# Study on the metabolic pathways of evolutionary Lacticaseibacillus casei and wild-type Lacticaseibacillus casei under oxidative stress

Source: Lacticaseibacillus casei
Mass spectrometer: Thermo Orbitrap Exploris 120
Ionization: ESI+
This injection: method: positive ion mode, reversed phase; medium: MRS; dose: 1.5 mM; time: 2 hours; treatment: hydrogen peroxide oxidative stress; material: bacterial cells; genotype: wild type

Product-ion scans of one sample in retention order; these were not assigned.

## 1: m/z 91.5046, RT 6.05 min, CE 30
45.053 88%, 44.050 100%

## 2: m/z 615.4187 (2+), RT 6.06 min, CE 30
310.282 14%, 309.279 98%, 265.253 7%, 239.149 9%, 199.097 8%, 195.123 12%, 177.112 21%, 155.071 9%
135.117 10%, 133.086 100%

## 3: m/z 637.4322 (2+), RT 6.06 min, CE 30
619.484 12%, 618.486 6%, 310.283 17%, 309.279 100%, 239.148 5%, 195.123 8%, 177.112 18%, 155.070 9%
135.118 5%, 133.086 74%

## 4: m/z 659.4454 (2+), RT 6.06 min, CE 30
311.294 7%, 310.282 20%, 309.279 100%, 307.264 7%, 239.148 7%, 227.201 7%, 195.124 8%, 177.112 25%
155.071 11%, 137.060 7%

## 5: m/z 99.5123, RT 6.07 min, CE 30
83.086 52%, 82.065 45%, 71.049 47%, 69.033 93%, 58.029 100%

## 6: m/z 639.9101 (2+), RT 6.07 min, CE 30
1067.668 31%, 1023.645 31%, 997.539 30%, 979.542 30%, 935.504 40%, 622.613 82%, 437.237 34%, 309.279 100%
282.279 31%, 133.086 55%

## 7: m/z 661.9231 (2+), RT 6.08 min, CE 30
997.537 30%, 979.528 34%, 646.486 40%, 525.289 25%, 481.260 31%, 437.237 26%, 309.279 100%, 299.258 24%
285.243 35%, 177.112 26%

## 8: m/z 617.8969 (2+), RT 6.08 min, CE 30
953.515 34%, 935.497 35%, 891.472 44%, 602.460 55%, 600.451 76%, 599.504 68%, 334.241 42%, 309.279 100%
135.117 34%, 133.087 51%

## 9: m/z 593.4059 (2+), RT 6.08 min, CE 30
578.448 26%, 577.444 33%, 310.278 19%, 309.279 100%, 264.267 10%, 195.123 7%, 177.112 19%, 177.054 8%
155.070 8%, 133.086 71%

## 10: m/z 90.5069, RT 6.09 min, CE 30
44.049 100%

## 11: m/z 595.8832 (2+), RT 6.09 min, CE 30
909.481 14%, 891.469 12%, 847.444 13%, 578.589 14%, 512.314 15%, 338.175 11%, 323.152 14%, 309.279 32%
204.102 100%, 133.086 14%

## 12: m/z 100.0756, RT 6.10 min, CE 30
100.076 100%, 59.060 3%

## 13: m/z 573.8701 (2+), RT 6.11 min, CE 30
979.619 39%, 935.588 31%, 891.572 29%, 865.455 63%, 847.446 74%, 821.433 48%, 803.421 62%, 309.279 100%
133.086 63%, 121.101 29%

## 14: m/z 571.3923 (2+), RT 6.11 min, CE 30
553.539 81%, 552.535 85%, 535.529 30%, 534.526 28%, 310.281 19%, 309.278 100%, 284.293 28%, 266.286 18%
177.112 24%, 133.086 96%

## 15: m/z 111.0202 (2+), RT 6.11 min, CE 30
138.980 7%, 115.964 10%, 111.020 66%, 99.512 55%, 91.505 9%, 90.507 100%, 88.004 24%, 83.997 12%
78.999 42%, 69.994 7%

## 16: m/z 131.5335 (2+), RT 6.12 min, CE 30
131.533 12%, 112.018 11%, 111.522 9%, 111.020 100%, 99.512 53%, 91.505 9%, 90.507 68%, 88.004 12%
86.096 40%, 78.999 10%

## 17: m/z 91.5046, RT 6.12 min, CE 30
72.818 80%, 61.367 83%, 50.250 100%, 44.049 90%

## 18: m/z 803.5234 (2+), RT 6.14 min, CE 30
623.618 20%, 622.613 37%, 308.268 12%, 307.263 100%, 306.250 10%, 305.247 19%, 239.148 10%, 184.073 90%
177.112 39%, 155.071 15%

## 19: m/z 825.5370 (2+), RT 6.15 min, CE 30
309.279 45%, 308.267 11%, 307.263 82%, 305.247 10%, 252.268 9%, 239.149 9%, 185.077 11%, 184.073 100%
177.112 39%, 155.070 11%

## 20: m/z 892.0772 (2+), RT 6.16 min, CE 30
327.201 5%, 309.278 7%, 308.267 19%, 307.263 100%, 283.176 7%, 239.149 7%, 221.138 5%, 177.112 40%
175.096 10%, 155.070 9%

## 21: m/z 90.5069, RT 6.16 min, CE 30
72.081 4%, 44.049 100%

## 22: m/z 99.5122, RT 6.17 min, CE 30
83.085 47%, 82.065 52%, 71.049 41%, 69.033 100%, 58.029 78%

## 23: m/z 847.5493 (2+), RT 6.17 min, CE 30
667.643 74%, 666.639 100%, 648.629 17%, 308.267 14%, 307.263 92%, 300.290 23%, 282.279 60%, 264.269 20%
184.074 18%, 177.112 30%

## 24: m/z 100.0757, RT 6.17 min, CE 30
100.076 100%, 59.060 3%

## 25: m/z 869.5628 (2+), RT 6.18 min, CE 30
310.282 8%, 309.278 64%, 308.267 13%, 307.263 100%, 283.175 9%, 239.148 7%, 221.138 7%, 177.112 40%
175.097 12%, 155.070 15%

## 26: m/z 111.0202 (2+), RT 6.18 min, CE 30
138.980 6%, 131.533 7%, 115.964 12%, 111.020 71%, 99.512 57%, 91.505 7%, 90.507 100%, 88.004 24%
83.997 12%, 78.999 42%

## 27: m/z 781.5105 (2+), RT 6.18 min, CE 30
327.201 9%, 309.278 30%, 308.267 12%, 307.263 100%, 283.176 10%, 262.252 8%, 184.073 72%, 177.112 41%
175.097 9%, 155.070 15%

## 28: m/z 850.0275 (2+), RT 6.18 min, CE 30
1505.924 35%, 1461.885 36%, 1376.763 48%, 1375.764 100%, 569.315 45%, 525.289 53%, 481.262 46%, 437.236 39%
307.263 83%, 303.233 35%

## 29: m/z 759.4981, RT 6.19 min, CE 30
185.077 7%, 184.073 100%, 89.060 7%, 86.096 5%

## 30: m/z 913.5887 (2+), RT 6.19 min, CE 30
337.311 6%, 310.282 10%, 309.279 78%, 308.267 20%, 307.263 100%, 283.175 8%, 199.096 6%, 177.112 39%
175.097 9%, 155.070 14%
